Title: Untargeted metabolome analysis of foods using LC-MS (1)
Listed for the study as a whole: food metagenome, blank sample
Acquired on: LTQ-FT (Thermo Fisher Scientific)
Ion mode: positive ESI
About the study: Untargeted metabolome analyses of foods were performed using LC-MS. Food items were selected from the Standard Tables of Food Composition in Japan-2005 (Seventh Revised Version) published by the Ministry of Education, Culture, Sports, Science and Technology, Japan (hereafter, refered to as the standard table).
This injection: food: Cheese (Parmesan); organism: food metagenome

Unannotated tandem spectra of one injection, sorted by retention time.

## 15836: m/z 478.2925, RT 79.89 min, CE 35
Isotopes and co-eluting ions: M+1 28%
large (over 40%)	337.368
small (up to 10%)	460.143

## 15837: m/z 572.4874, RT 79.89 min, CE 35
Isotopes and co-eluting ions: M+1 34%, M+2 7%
large (over 40%)	327.390; 383.445; 411.425; 439.446
medium (10 to 40%)	299.136; 355.320
small (up to 10%)	554.748

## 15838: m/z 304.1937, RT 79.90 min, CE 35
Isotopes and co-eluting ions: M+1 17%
large (over 40%)	150.050; 256.302; 286.068
medium (10 to 40%)	257.978
small (up to 10%)	103.997; 286.909

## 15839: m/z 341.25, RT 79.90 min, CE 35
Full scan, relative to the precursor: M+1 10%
large (over 40%)	323.284

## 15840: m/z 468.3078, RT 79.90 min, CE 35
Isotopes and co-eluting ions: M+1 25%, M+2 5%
large (over 40%)	451.291; 452.310
medium (10 to 40%)	184.165
small (up to 10%)	382.311; 410.111; 460.898

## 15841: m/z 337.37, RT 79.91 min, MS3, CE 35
large (over 40%)	263.325
medium (10 to 40%)	107.090; 108.929; 118.807; 120.942; 132.957; 135.155; 147.384; 149.023; 163.130; 174.965; 177.120; 189.214; 245.255

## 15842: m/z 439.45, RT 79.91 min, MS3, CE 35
large (over 40%)	136.366; 155.229; 211.000
medium (10 to 40%)	116.890; 182.987; 230.341

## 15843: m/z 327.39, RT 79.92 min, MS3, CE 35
large (over 40%)	98.940; 154.852

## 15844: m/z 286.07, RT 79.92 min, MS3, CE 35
large (over 40%)	257.653

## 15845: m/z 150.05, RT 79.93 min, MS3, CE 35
large (over 40%)	132.998
medium (10 to 40%)	103.997

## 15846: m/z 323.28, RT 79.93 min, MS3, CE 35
large (over 40%)	305.312
medium (10 to 40%)	183.209; 247.022; 281.309
small (up to 10%)	95.140; 104.943; 149.116; 169.121; 172.919; 195.555; 199.053; 245.351; 285.050; 295.075

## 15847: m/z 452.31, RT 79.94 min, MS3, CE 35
large (over 40%)	392.420; 393.463
small (up to 10%)	181.065; 213.112; 268.539
